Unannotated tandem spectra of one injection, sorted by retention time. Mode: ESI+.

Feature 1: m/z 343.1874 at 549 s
95.090 [7.8]
105.034 [58.9]
106.039 [14.8]
107.968 [5.2]
112.085 [7.8]
133.086 [7.8]
137.093 [9.6]
163.075 [100.0]
164.080 [21.5]
205.191 [7.8]
211.094 [7.8]
212.918 [7.4]
305.020 [8.5]
309.199 [7.0]
340.395 [7.0]
341.201 [7.0]
341.269 [6.3]

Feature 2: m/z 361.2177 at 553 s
105.034 [31.8]
163.075 [100.0]
164.079 [17.8]

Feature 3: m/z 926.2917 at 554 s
173.150 [15.6]
192.948 [6.9]
231.189 [6.3]
252.874 [6.3]
289.246 [5.8]
292.236 [6.9]
365.136 [13.8]
374.106 [6.1]
480.412 [7.2]
545.381 [6.3]
685.457 [6.9]
729.540 [6.3]
751.156 [6.3]
790.007 [6.6]
831.024 [6.6]
919.682 [6.3]
922.006 [100.0]
922.643 [7.8]
923.008 [70.9]
924.011 [19.9]
924.051 [11.5]
924.361 [7.2]

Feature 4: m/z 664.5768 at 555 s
115.113 [40.3]
117.093 [83.9]
173.157 [62.9]
175.136 [53.2]
231.193 [100.0]
269.246 [41.9]
270.257 [50.0]
298.748 [48.4]
321.190 [40.3]
327.769 [41.9]
337.100 [64.5]
365.130 [41.9]
429.287 [45.2]
462.318 [51.6]
495.261 [50.0]
655.989 [54.8]
656.149 [50.0]
657.001 [72.6]
658.469 [43.5]
660.972 [40.3]
661.640 [56.5]
662.459 [56.5]

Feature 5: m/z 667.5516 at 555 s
117.092 [26.6]
118.097 [15.6]
155.103 [19.1]
173.152 [19.1]
175.136 [15.6]
211.091 [16.2]
231.197 [20.8]
269.721 [14.4]
301.730 [17.3]
330.239 [13.9]
352.131 [13.9]
359.308 [14.4]
364.297 [17.9]
365.131 [19.6]
656.005 [39.3]
658.015 [14.4]
660.470 [20.8]
664.512 [66.5]
665.010 [100.0]
665.154 [13.9]
665.509 [67.1]
666.015 [38.7]

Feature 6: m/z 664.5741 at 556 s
115.113 [36.8]
117.089 [48.1]
173.152 [42.9]
175.134 [49.6]
194.786 [18.8]
203.166 [20.3]
231.198 [40.6]
269.718 [35.3]
298.737 [36.1]
309.232 [21.8]
365.136 [33.8]
414.812 [20.3]
415.331 [21.1]
463.365 [30.1]
504.362 [29.3]
599.615 [20.3]
656.005 [35.3]
656.497 [100.0]
656.988 [30.8]
657.020 [40.6]
658.471 [43.6]
658.964 [25.6]

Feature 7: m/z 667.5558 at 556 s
115.112 [15.7]
117.093 [7.7]
173.154 [18.7]
174.158 [6.2]
175.135 [5.8]
231.200 [8.8]
232.210 [11.6]
289.244 [5.6]
301.227 [5.4]
349.266 [5.6]
627.970 [6.2]
655.998 [12.7]
657.008 [10.7]
658.475 [11.6]
658.961 [7.3]
659.487 [5.4]
659.977 [10.1]
664.257 [7.1]
664.513 [77.5]
665.014 [100.0]
665.513 [39.0]
666.016 [18.2]

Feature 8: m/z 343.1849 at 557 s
105.033 [43.3]
107.968 [7.6]
133.084 [5.8]
163.077 [100.0]
164.077 [17.1]
165.086 [7.3]
175.952 [7.3]
277.142 [6.1]
297.202 [6.7]
309.169 [6.7]
341.279 [6.4]
341.397 [4.3]

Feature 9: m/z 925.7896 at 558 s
115.113 [4.9]
117.087 [9.6]
173.151 [5.5]
231.190 [5.2]
233.180 [5.7]
243.174 [5.2]
307.263 [4.9]
308.261 [4.9]
338.104 [5.5]
376.865 [5.5]
425.309 [6.5]
459.834 [5.7]
545.960 [5.5]
773.891 [5.5]
790.000 [5.2]
856.655 [6.0]
911.634 [5.7]
922.011 [100.0]
923.011 [71.4]
923.202 [5.7]
923.685 [8.1]
924.018 [19.2]

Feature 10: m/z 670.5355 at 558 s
173.154 [14.9]
233.170 [4.4]
365.138 [4.1]
369.261 [6.2]
447.288 [4.3]
658.477 [4.0]
658.972 [5.6]
666.989 [90.9]
667.491 [100.0]
667.990 [47.1]
668.489 [30.2]
668.914 [4.7]
668.977 [8.6]

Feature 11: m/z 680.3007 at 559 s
337.104 [54.2]
338.108 [8.7]
365.137 [100.0]
366.139 [23.1]
367.140 [4.3]

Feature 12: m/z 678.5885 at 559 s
337.106 [43.2]
338.109 [10.3]
365.136 [100.0]
366.140 [18.9]

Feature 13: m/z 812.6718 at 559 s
97.113 [6.3]
115.112 [28.8]
117.090 [11.2]
173.154 [8.4]
175.131 [16.1]
231.196 [15.8]
233.169 [13.3]
283.262 [6.9]
284.250 [6.6]
365.136 [100.0]
366.136 [25.9]
370.252 [6.3]
387.268 [7.2]
469.317 [8.6]
485.340 [6.6]
730.771 [6.9]
731.701 [6.3]
808.788 [6.3]
809.618 [75.2]
810.116 [60.8]
810.616 [49.3]
811.122 [17.9]

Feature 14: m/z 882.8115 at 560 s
83.975 [7.8]
145.122 [100.0]
146.123 [12.2]
217.180 [35.3]
233.169 [6.4]
289.238 [92.2]
290.240 [21.4]
361.293 [23.6]
362.297 [8.9]
366.138 [10.0]
433.349 [26.7]
434.355 [9.2]
505.415 [16.7]
577.470 [17.2]
578.465 [16.4]
649.538 [9.4]
650.529 [8.1]
721.585 [8.9]
793.645 [6.9]
865.696 [32.2]
866.703 [18.9]
880.762 [6.9]

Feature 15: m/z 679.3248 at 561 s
337.105 [45.6]
338.106 [11.3]
365.137 [100.0]
366.141 [30.8]
367.143 [5.9]
677.461 [4.8]

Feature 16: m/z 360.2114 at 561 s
105.033 [32.0]
163.076 [100.0]
164.078 [11.7]

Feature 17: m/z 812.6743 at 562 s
115.113 [9.6]
117.090 [11.0]
173.154 [12.9]
232.201 [5.0]
233.173 [5.1]
283.258 [5.1]
284.267 [7.6]
337.106 [5.1]
365.138 [4.6]
801.102 [5.5]
808.688 [6.7]
809.615 [95.4]
810.118 [100.0]
810.617 [50.5]
811.122 [27.1]

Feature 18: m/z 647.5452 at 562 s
115.112 [7.5]
117.088 [5.4]
173.155 [10.3]
239.126 [4.1]
337.105 [100.0]
337.260 [4.1]
338.116 [5.6]
356.788 [4.3]
365.137 [7.3]
645.476 [6.2]

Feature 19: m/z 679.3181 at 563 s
337.104 [53.1]
338.111 [8.8]
365.136 [100.0]
366.139 [22.5]
367.139 [5.3]

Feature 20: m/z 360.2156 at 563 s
105.033 [18.1]
163.076 [100.0]
164.077 [13.6]

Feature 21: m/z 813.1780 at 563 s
115.075 [9.3]
115.110 [8.2]
117.095 [19.3]
173.153 [20.1]
175.017 [7.6]
231.197 [12.7]
233.176 [13.0]
283.269 [16.7]
337.101 [11.3]
365.132 [27.2]
369.261 [8.5]
430.297 [7.1]
601.422 [9.3]
669.946 [7.9]
800.931 [7.6]
809.613 [71.6]
809.897 [7.4]
810.111 [100.0]
810.614 [85.0]
811.123 [19.0]
811.567 [7.4]
811.624 [9.6]

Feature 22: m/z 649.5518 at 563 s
337.105 [100.0]
338.107 [12.5]
365.135 [5.0]

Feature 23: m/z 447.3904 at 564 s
98.920 [5.1]
103.866 [5.3]
107.967 [6.2]
121.029 [9.4]
137.055 [5.3]
141.163 [4.8]
149.023 [100.0]
150.028 [13.8]
167.034 [46.6]
192.942 [18.7]
219.056 [6.8]
322.731 [5.5]
331.205 [5.5]
365.135 [17.1]
445.347 [4.4]

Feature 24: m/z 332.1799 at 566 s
105.034 [19.8]
106.036 [6.5]
149.060 [100.0]
150.064 [13.7]
151.069 [4.3]
268.270 [4.3]

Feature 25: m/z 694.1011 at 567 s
157.125 [36.8]
173.155 [71.9]
175.167 [52.6]
216.911 [38.6]
272.189 [42.1]
300.877 [42.1]
301.208 [50.9]
353.077 [38.6]
353.222 [40.4]
365.136 [77.2]
369.259 [38.6]
379.926 [36.8]
381.110 [100.0]
396.256 [38.6]
505.319 [38.6]
527.837 [38.6]
651.583 [38.6]
685.011 [52.6]
685.530 [66.7]
685.566 [40.4]
690.474 [40.4]
691.558 [47.4]

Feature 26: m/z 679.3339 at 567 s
337.105 [47.6]
338.108 [9.5]
365.135 [100.0]
366.137 [21.3]

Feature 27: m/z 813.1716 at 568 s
115.112 [22.4]
117.092 [28.9]
173.152 [30.3]
174.144 [9.9]
175.132 [9.2]
231.192 [12.2]
233.174 [18.4]
234.179 [13.3]
243.176 [14.3]
311.214 [11.2]
327.773 [10.2]
328.288 [9.2]
365.140 [9.9]
445.309 [9.2]
697.471 [8.2]
809.610 [81.2]
810.122 [100.0]
810.619 [75.2]
810.720 [13.3]
811.023 [9.5]
811.123 [34.0]
811.615 [26.2]

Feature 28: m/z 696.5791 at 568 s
90.977 [6.8]
104.104 [6.8]
173.155 [19.5]
175.134 [8.7]
269.711 [6.6]
270.708 [6.8]
272.205 [6.3]
298.746 [8.9]
309.276 [7.1]
337.104 [9.2]
387.272 [7.6]
685.019 [10.8]
685.530 [10.3]
685.618 [7.1]
692.538 [7.1]
693.531 [100.0]
694.036 [72.4]
694.147 [6.8]
694.532 [27.6]
694.622 [8.4]
694.874 [6.8]
695.028 [16.6]

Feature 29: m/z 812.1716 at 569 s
115.112 [17.4]
117.092 [13.7]
173.153 [27.2]
176.135 [6.2]
231.192 [10.1]
233.171 [14.8]
255.155 [9.1]
283.265 [10.4]
284.267 [9.8]
289.238 [6.2]
291.222 [7.5]
298.736 [7.5]
323.296 [8.0]
365.139 [7.3]
371.229 [10.6]
417.793 [8.0]
728.976 [6.7]
804.928 [6.2]
809.344 [6.2]
809.608 [100.0]
810.114 [73.6]
810.615 [75.4]

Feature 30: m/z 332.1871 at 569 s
105.034 [20.2]
149.035 [4.4]
149.060 [100.0]
150.063 [12.4]
297.205 [5.2]

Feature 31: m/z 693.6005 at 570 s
101.097 [30.2]
115.110 [89.5]
117.089 [94.2]
173.152 [95.3]
216.928 [30.2]
231.193 [58.1]
233.173 [37.2]
280.258 [29.1]
327.753 [30.2]
337.108 [33.7]
353.074 [45.3]
367.304 [29.1]
382.115 [32.6]
429.287 [30.2]
601.426 [36.0]
679.453 [31.4]
685.014 [65.1]
685.515 [100.0]
686.022 [62.8]
686.522 [33.7]
687.487 [51.2]
692.017 [29.1]

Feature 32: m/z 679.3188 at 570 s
337.106 [68.7]
338.109 [7.5]
365.136 [100.0]
366.138 [36.8]
367.144 [6.9]

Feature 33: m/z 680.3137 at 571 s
337.106 [43.2]
338.109 [9.7]
365.136 [100.0]
366.139 [21.4]
367.146 [5.2]

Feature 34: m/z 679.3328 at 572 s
117.089 [4.6]
337.107 [47.4]
338.108 [14.8]
339.111 [5.7]
365.136 [100.0]
366.140 [20.4]
367.145 [6.1]

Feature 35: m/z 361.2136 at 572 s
105.033 [37.5]
163.076 [100.0]
164.079 [11.3]

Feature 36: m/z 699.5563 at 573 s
173.153 [4.7]
696.009 [56.1]
696.510 [100.0]
697.011 [45.5]
697.515 [19.9]
698.015 [5.5]

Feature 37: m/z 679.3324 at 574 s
337.106 [46.5]
338.108 [16.0]
365.136 [100.0]
366.138 [27.9]
367.138 [4.4]

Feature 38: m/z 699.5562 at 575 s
115.110 [4.7]
173.153 [4.4]
696.012 [75.4]
696.510 [100.0]
697.013 [34.7]
697.508 [15.1]

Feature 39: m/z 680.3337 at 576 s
337.105 [55.4]
338.108 [8.2]
365.136 [100.0]
366.139 [17.4]

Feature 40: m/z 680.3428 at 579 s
337.105 [47.2]
338.107 [8.2]
365.136 [100.0]
366.140 [20.8]

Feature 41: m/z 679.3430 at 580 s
283.263 [5.1]
337.104 [52.4]
338.110 [13.0]
365.136 [100.0]
366.137 [31.1]

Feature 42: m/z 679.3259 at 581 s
337.103 [51.3]
338.111 [10.2]
365.135 [100.0]
366.138 [28.3]

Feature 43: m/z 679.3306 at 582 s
337.105 [55.3]
338.108 [17.3]
365.135 [100.0]
366.137 [28.3]
367.142 [6.9]
664.463 [4.1]

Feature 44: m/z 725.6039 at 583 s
115.113 [12.4]
117.092 [9.4]
129.987 [5.9]
173.154 [18.7]
231.191 [7.7]
269.721 [8.0]
289.256 [7.0]
371.231 [8.0]
381.108 [8.9]
394.409 [5.9]
429.284 [11.0]
444.336 [6.1]
560.423 [5.9]
685.423 [7.7]
714.032 [13.1]
714.540 [13.3]
715.040 [6.8]
722.553 [98.1]
722.736 [7.5]
723.051 [100.0]
723.550 [48.0]
724.055 [20.8]

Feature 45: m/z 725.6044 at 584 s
115.112 [5.8]
173.154 [10.9]
337.102 [4.3]
381.110 [4.8]
716.519 [4.6]
722.552 [100.0]
723.053 [88.7]
723.554 [42.8]
724.051 [19.6]

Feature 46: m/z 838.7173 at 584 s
115.112 [32.4]
117.092 [33.8]
118.089 [29.6]
173.156 [100.0]
175.133 [53.5]
203.049 [31.0]
233.174 [33.8]
241.194 [31.0]
282.961 [31.0]
298.935 [33.8]
309.266 [35.2]
309.286 [61.9]
311.210 [40.8]
321.212 [31.0]
415.801 [39.4]
429.287 [32.4]
475.318 [31.0]
554.448 [31.0]
797.486 [31.0]
835.622 [31.0]
836.150 [33.8]
836.656 [43.6]

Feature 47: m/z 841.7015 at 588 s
115.111 [52.9]
173.154 [71.4]
233.176 [26.0]
243.180 [23.5]
243.940 [35.3]
251.195 [20.2]
266.236 [42.0]
277.923 [21.8]
289.239 [26.9]
363.254 [21.8]
366.333 [25.2]
427.304 [32.8]
487.326 [20.2]
632.436 [22.7]
780.181 [23.5]
838.632 [97.5]
838.841 [20.2]
839.137 [100.0]
839.212 [21.0]
839.292 [32.8]
839.637 [85.7]
840.131 [31.1]

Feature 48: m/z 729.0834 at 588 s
173.152 [6.4]
185.133 [4.8]
226.176 [4.5]
231.058 [4.8]
231.198 [5.7]
233.178 [5.9]
243.175 [4.3]
269.164 [4.3]
273.214 [5.2]
309.280 [4.3]
320.859 [4.3]
337.106 [6.1]
370.262 [5.0]
428.328 [4.6]
429.286 [6.2]
717.556 [5.9]
725.024 [38.9]
725.530 [83.6]
726.034 [64.7]
726.534 [24.6]
727.045 [13.5]
727.509 [100.0]

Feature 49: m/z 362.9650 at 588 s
105.034 [40.4]
106.040 [7.8]
107.035 [4.7]
123.062 [5.4]
137.951 [5.4]
158.965 [6.4]
161.087 [6.1]
163.075 [100.0]
164.079 [34.0]
165.084 [5.0]
166.079 [5.4]
226.951 [7.8]
243.103 [18.7]
284.122 [5.0]
296.887 [5.7]
333.873 [6.1]

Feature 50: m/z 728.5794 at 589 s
115.111 [9.5]
173.152 [9.2]
429.282 [4.0]
716.504 [4.9]
725.030 [58.0]
725.527 [100.0]
726.036 [50.3]
726.531 [21.4]
727.034 [7.9]

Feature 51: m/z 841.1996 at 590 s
102.069 [6.7]
115.111 [11.6]
173.155 [19.8]
189.145 [6.7]
214.173 [7.0]
226.952 [7.6]
227.199 [11.6]
233.172 [10.1]
269.716 [7.0]
311.231 [7.3]
328.929 [6.7]
330.228 [6.7]
337.099 [6.7]
429.289 [10.7]
543.380 [6.7]
561.397 [6.7]
563.505 [7.3]
833.105 [10.1]
838.520 [7.0]
838.634 [100.0]
839.131 [61.0]
839.632 [33.8]

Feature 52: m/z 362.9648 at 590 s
105.033 [41.1]
106.034 [21.3]
129.988 [9.1]
132.982 [8.3]
149.086 [7.9]
158.963 [20.2]
163.075 [100.0]
164.079 [28.9]
164.116 [7.9]
165.089 [10.3]
172.222 [8.7]
226.948 [9.1]
243.100 [8.7]
279.207 [7.9]
294.036 [9.1]
325.200 [9.5]
337.684 [8.7]
361.361 [11.9]

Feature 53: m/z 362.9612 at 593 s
105.035 [41.7]
106.038 [20.0]
142.008 [11.5]
153.106 [8.1]
158.959 [8.1]
163.076 [100.0]
164.078 [71.9]
226.950 [62.5]
227.958 [10.6]
343.154 [7.7]
344.158 [8.5]
345.178 [8.1]
346.172 [12.3]
347.335 [8.5]
360.379 [8.5]
361.274 [8.1]

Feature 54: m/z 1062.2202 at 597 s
98.076 [6.0]
112.087 [14.6]
125.057 [4.6]
132.120 [4.8]
141.114 [100.0]
142.114 [16.6]
172.990 [5.0]
203.106 [4.8]
279.164 [5.0]
302.932 [5.8]
309.179 [5.3]
326.234 [4.8]
360.145 [5.8]
433.039 [5.0]
539.914 [4.6]
567.960 [5.0]
575.919 [4.8]
683.184 [4.8]
765.798 [4.8]
855.031 [5.0]
859.496 [5.0]
917.429 [5.3]

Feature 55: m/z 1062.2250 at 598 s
112.085 [16.5]
136.077 [6.3]
141.114 [100.0]
142.116 [12.6]
156.085 [6.3]
205.111 [8.1]
212.100 [6.9]
235.137 [7.2]
236.025 [6.3]
239.129 [7.5]
259.137 [6.9]
279.174 [7.8]
356.240 [6.3]
412.753 [6.3]
540.335 [6.6]
564.336 [6.3]
608.208 [6.9]
672.653 [6.3]
679.484 [6.3]
719.031 [7.2]
831.482 [6.9]
960.276 [7.2]

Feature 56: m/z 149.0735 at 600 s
105.033 [100.0]
106.005 [24.7]
106.038 [19.6]
112.954 [20.6]
114.971 [22.7]
126.970 [19.6]
128.016 [19.6]
128.943 [38.1]
129.075 [33.0]
129.946 [19.6]
130.008 [24.7]
130.970 [33.0]
131.971 [21.6]
132.006 [24.7]
137.965 [24.7]
138.954 [20.6]

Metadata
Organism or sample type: Homo sapiens
MS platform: maXis
Study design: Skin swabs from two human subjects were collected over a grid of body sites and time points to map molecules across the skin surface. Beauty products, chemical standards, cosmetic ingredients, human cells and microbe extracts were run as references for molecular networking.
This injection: material: skin swab
Title: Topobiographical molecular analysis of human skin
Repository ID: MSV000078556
